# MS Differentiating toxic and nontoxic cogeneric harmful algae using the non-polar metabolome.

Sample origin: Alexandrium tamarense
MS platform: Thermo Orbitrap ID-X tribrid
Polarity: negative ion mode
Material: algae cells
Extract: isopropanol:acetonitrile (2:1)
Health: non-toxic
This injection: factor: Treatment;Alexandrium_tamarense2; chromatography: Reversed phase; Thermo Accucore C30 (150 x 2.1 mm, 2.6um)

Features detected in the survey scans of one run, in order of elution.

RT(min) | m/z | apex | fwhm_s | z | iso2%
3.50 | 1600.045 | 3.1e5 | 4 | 1 | 84
3.50 | 771.546 | 1.8e5 | 4 | - | -
3.50 | 759.491 | 1.7e5 | 4 | - | -
3.50 | 173.435 | 1.7e5 | 12 | - | -
3.50 | 867.412 | 1.6e5 | 4 | - | -
3.50 | 805.503 | 1.5e5 | 4 | - | -
3.50 | 1632.071 | 1.4e5 | 3 | 1 | 62
3.50 | 713.485 | 9.9e4 | 6 | - | -
3.50 | 777.253 | 9.6e4 | 3 | - | -
3.51 | 682.526 | 9.9e4 | 6 | - | -
3.52 | 865.409 | 2.1e5 | 4 | - | -
3.52 | 813.481 | 2.0e5 | 4 | 1 | -
3.52 | 743.511 | 5.5e5 | 5 | 1 | 16
3.52 | 628.461 | 5.1e5 | 7 | 1 | -
3.52 | 1366.976 | 3.3e5 | 4 | 1 | 50
3.52 | 999.498 | 3.3e5 | 3 | 1 | 24
3.52 | 770.496 | 1.8e5 | 4 | - | -
3.52 | 641.465 | 1.8e5 | 7 | - | -
3.52 | 809.509 | 1.6e5 | 3 | 1 | -
3.52 | 1514.999 | 1.5e5 | 3 | - | -
3.52 | 774.516 | 1.2e5 | 5 | - | -
3.52 | 868.547 | 1.1e5 | 6 | - | -
3.52 | 1595.091 | 1.0e5 | 3 | - | -
3.53 | 849.585 | 3.1e5 | 4 | 1 | 18
3.53 | 1386.981 | 2.8e5 | 3 | 1 | 39
3.53 | 231.932 | 1.7e5 | 4 | - | -
3.53 | 1552.068 | 1.4e5 | 2 | - | -
3.53 | 1557.989 | 1.3e5 | 3 | 1 | -
3.53 | 891.530 | 1.1e5 | 5 | - | -
3.53 | 714.478 | 9.7e4 | 3 | - | -
3.54 | 877.580 | 4.1e5 | 4 | 1 | 21
3.54 | 620.489 | 2.5e5 | 5 | - | -
3.54 | 780.472 | 2.4e5 | 3 | - | -
3.54 | 656.466 | 1.6e5 | 2 | 1 | -
3.54 | 1842.133 | 1.2e5 | 2 | 1 | -
3.54 | 358.994 | 1.1e5 | 2 | - | -
3.55 | 734.483 | 4.0e5 | 3 | 1 | -
3.55 | 1625.101 | 2.4e5 | 3 | 1 | 79
3.55 | 794.542 | 2.3e5 | 4 | 1 | -
3.55 | 1495.060 | 1.3e5 | 3 | 1 | -
3.56 | 467.422 | 1.4e5 | 4 | 1 | -
3.56 | 639.438 | 1.4e5 | 2 | - | -
3.56 | 655.480 | 1.1e5 | 10 | - | -
3.57 | 869.542 | 3.8e5 | 4 | 1 | 17
3.57 | 1764.235 | 2.2e5 | 3 | 1 | 56
3.58 | 1634.192 | 4.0e5 | 3 | 1 | 60
3.58 | 972.604 | 3.6e5 | 5 | 1 | 19
3.58 | 842.561 | 2.7e5 | 5 | 1 | 16
3.58 | 894.587 | 2.5e5 | 5 | 1 | 30
3.58 | 764.545 | 1.3e5 | 4 | - | -
3.59 | 732.489 | 4.9e5 | 3 | - | -
3.59 | 951.235 | 3.5e5 | 4 | 1 | 49
3.59 | 984.599 | 2.4e5 | 3 | - | -
3.59 | 654.477 | 1.9e5 | 11 | - | -
3.59 | 1504.150 | 1.4e5 | 3 | 1 | 63
3.59 | 766.524 | 1.2e5 | 4 | 1 | -
3.61 | 1725.198 | 1.9e5 | 4 | 1 | 71
3.61 | 1595.155 | 1.5e5 | 4 | 1 | 61
3.62 | 633.429 | 3.4e5 | 7 | 1 | -
3.62 | 653.442 | 1.6e5 | 4 | 1 | -
3.62 | 762.502 | 1.2e5 | 3 | - | -
3.63 | 158.975 | 5.1e5 | 2 | - | -
3.63 | 697.449 | 3.4e5 | 4 | 1 | -
3.63 | 837.498 | 2.2e5 | 4 | 1 | -
3.63 | 595.505 | 1.5e5 | 4 | 1 | -
3.63 | 551.469 | 1.4e5 | 7 | 1 | -
3.63 | 656.466 | 1.2e5 | 3 | - | -
3.64 | 804.584 | 3.9e5 | 4 | 1 | -
3.64 | 660.461 | 3.5e5 | 3 | 1 | -
3.64 | 794.498 | 2.7e5 | 4 | - | -
3.64 | 727.516 | 2.5e5 | 12 | 1 | -
3.64 | 659.445 | 2.1e5 | 6 | 1 | 39
3.64 | 985.505 | 1.8e5 | 2 | - | -
3.64 | 669.495 | 1.6e5 | 8 | - | -
3.64 | 1732.168 | 1.6e5 | 4 | 1 | -
3.64 | 910.536 | 1.3e5 | 7 | 1 | -
3.64 | 905.544 | 1.2e5 | 3 | - | -
3.64 | 780.473 | 1.1e5 | 3 | - | -
3.64 | 869.558 | 1.0e5 | 10 | - | -
3.64 | 701.500 | 5.0e5 | 13 | 1 | -
3.64 | 786.530 | 2.2e5 | 5 | 1 | 36
3.64 | 999.498 | 2.1e5 | 4 | 1 | -
3.64 | 538.350 | 1.4e5 | 4 | - | -
3.64 | 759.483 | 1.2e5 | 3 | - | -
3.64 | 883.489 | 1.1e5 | 3 | - | -
3.65 | 933.567 | 5.9e5 | 6 | 1 | 18
3.65 | 917.546 | 3.5e5 | 6 | 1 | -
3.65 | 551.506 | 3.3e5 | 6 | 1 | -
3.65 | 789.529 | 2.1e5 | 5 | 1 | -
3.65 | 1617.140 | 1.9e5 | 4 | 1 | -
3.65 | 696.542 | 1.9e5 | 4 | 1 | -
3.65 | 653.500 | 1.9e5 | 7 | 1 | -
3.65 | 733.486 | 1.8e5 | 6 | - | -
3.65 | 1660.147 | 1.0e5 | 2 | - | -
3.66 | 679.458 | 4.2e5 | 3 | 1 | -
3.66 | 1017.577 | 4.1e5 | 4 | 1 | 25
3.66 | 722.468 | 3.2e5 | 3 | - | -
3.66 | 864.546 | 2.8e5 | 5 | - | -
3.66 | 849.584 | 2.4e5 | 3 | - | -
3.66 | 662.500 | 2.4e5 | 4 | 1 | -
3.66 | 433.263 | 1.6e5 | 4 | - | -
3.66 | 719.510 | 1.5e5 | 4 | 1 | -
3.66 | 705.371 | 1.4e5 | 3 | - | -
3.66 | 635.426 | 1.4e5 | 6 | - | -
3.66 | 1259.701 | 1.3e5 | 5 | 1 | -
3.66 | 1001.555 | 1.1e5 | 4 | - | -
3.66 | 877.512 | 1.0e5 | 4 | - | -
3.67 | 867.530 | 6.2e5 | 6 | 1 | -
3.67 | 537.490 | 4.1e5 | 6 | - | -
3.67 | 231.932 | 1.6e5 | 7 | - | -
3.67 | 749.557 | 1.1e5 | 6 | - | -
3.67 | 609.437 | 1.1e5 | 4 | - | -
3.67 | 965.505 | 1.0e5 | 3 | 1 | -
3.68 | 712.516 | 2.4e5 | 4 | 1 | -
3.68 | 595.530 | 2.0e5 | 6 | 1 | -
3.68 | 861.546 | 1.9e5 | 5 | 1 | -
3.68 | 455.422 | 1.9e5 | 5 | - | -
3.68 | 643.494 | 1.8e5 | 4 | 1 | -
3.68 | 815.532 | 1.5e5 | 11 | 1 | -
3.68 | 607.530 | 9.9e4 | 8 | - | -
3.69 | 621.521 | 4.9e5 | 7 | - | -
3.69 | 732.482 | 3.6e5 | 7 | - | -
3.69 | 931.523 | 3.3e5 | 4 | 1 | -
3.69 | 735.465 | 1.8e5 | 3 | - | -
3.69 | 913.498 | 1.8e5 | 4 | 1 | -
3.69 | 618.423 | 1.7e5 | 6 | 1 | -
3.69 | 579.535 | 1.5e5 | 7 | 1 | -
3.69 | 795.522 | 1.5e5 | 7 | - | -
3.69 | 425.400 | 1.4e5 | 9 | - | -
3.69 | 647.453 | 1.2e5 | 4 | - | -
3.69 | 549.454 | 1.2e5 | 5 | - | -
3.69 | 341.145 | 1.2e5 | 4 | - | -
3.69 | 679.588 | 1.0e5 | 9 | - | -
3.70 | 746.469 | 6.5e5 | 4 | - | -
3.70 | 847.569 | 6.0e5 | 4 | 1 | -
3.70 | 1093.302 | 5.3e5 | 3 | 1 | -
3.70 | 823.569 | 3.7e5 | 6 | 1 | -
3.70 | 635.562 | 3.1e5 | 11 | 1 | -
3.70 | 159.975 | 2.9e5 | 6 | - | -
3.70 | 897.589 | 2.7e5 | 4 | 1 | -
3.70 | 1361.918 | 2.4e5 | 3 | 1 | 61
3.70 | 720.448 | 1.8e5 | 4 | 1 | -
3.70 | 664.516 | 1.7e5 | 4 | - | -
3.70 | 173.435 | 1.7e5 | 7 | - | -
3.70 | 538.493 | 1.2e5 | 7 | - | -
3.70 | 513.465 | 1.1e5 | 6 | - | -
3.70 | 479.091 | 1.1e5 | 8 | - | -
3.70 | 481.427 | 1.1e5 | 9 | - | -
3.70 | 605.551 | 1.0e5 | 7 | - | -
3.71 | 411.221 | 5.2e5 | 4 | 1 | -
3.71 | 299.099 | 3.9e5 | 10 | - | -
3.71 | 845.542 | 3.4e5 | 4 | 1 | -
3.71 | 293.176 | 3.2e5 | 9 | - | -
3.71 | 345.104 | 2.1e5 | 9 | - | -
3.71 | 811.498 | 1.6e5 | 6 | - | -
3.71 | 621.546 | 1.5e5 | 8 | 1 | -
3.71 | 969.756 | 1.4e5 | 4 | 1 | -
3.71 | 311.296 | 1.3e5 | 6 | - | -
3.71 | 749.515 | 1.3e5 | 3 | - | -
3.71 | 505.011 | 1.2e5 | 8 | - | -
3.71 | 723.542 | 1.0e5 | 7 | - | -
3.71 | 435.007 | 1.0e5 | 8 | - | -
3.72 | 746.506 | 4.2e5 | 4 | 1 | -
3.72 | 695.525 | 2.5e5 | 3 | - | -
3.72 | 902.637 | 2.2e5 | 9 | 1 | -
3.72 | 650.500 | 1.9e5 | 4 | - | -
3.72 | 969.509 | 1.7e5 | 3 | - | -
3.72 | 865.514 | 1.5e5 | 4 | 1 | -
3.72 | 616.461 | 1.5e5 | 5 | - | -
3.72 | 487.020 | 1.3e5 | 9 | - | -
3.72 | 579.499 | 1.2e5 | 7 | - | -
3.72 | 757.503 | 1.2e5 | 5 | - | -
3.72 | 696.634 | 1.1e5 | 3 | - | -
3.73 | 1239.652 | 3.8e5 | 4 | 1 | 31
3.73 | 1013.514 | 2.9e5 | 4 | 1 | 21
3.73 | 833.554 | 2.6e5 | 5 | - | -
3.73 | 800.478 | 1.6e5 | 3 | 1 | -
3.73 | 608.246 | 1.3e5 | 4 | - | -
3.74 | 819.574 | 6.6e5 | 5 | 1 | 19
3.74 | 842.579 | 3.7e5 | 6 | 1 | -
3.74 | 622.524 | 2.2e5 | 8 | - | -
3.74 | 1161.636 | 1.7e5 | 4 | 1 | -
3.74 | 695.631 | 1.6e5 | 4 | - | -
3.74 | 308.998 | 1.3e5 | 6 | - | -
3.75 | 789.516 | 6.3e5 | 4 | 1 | -
3.75 | 715.500 | 4.1e5 | 4 | 1 | -
3.75 | 709.526 | 3.4e5 | 6 | 1 | -
3.75 | 521.495 | 2.1e5 | 6 | 1 | -
3.75 | 776.545 | 2.0e5 | 5 | 1 | -
3.75 | 373.010 | 1.7e5 | 11 | - | -
3.75 | 815.452 | 1.5e5 | 4 | 1 | -
3.75 | 250.995 | 1.0e5 | 36 | - | -
3.75 | 887.514 | 9.8e4 | 3 | - | -
3.76 | 635.453 | 6.4e5 | 4 | 1 | 9
3.76 | 688.516 | 5.7e5 | 4 | 1 | -
3.76 | 647.537 | 5.0e5 | 5 | 1 | 15
3.76 | 693.471 | 2.6e5 | 4 | 1 | -
3.76 | 1139.621 | 1.6e5 | 3 | 1 | -
3.76 | 439.416 | 1.4e5 | 12 | - | -
3.76 | 507.443 | 1.4e5 | 5 | - | -
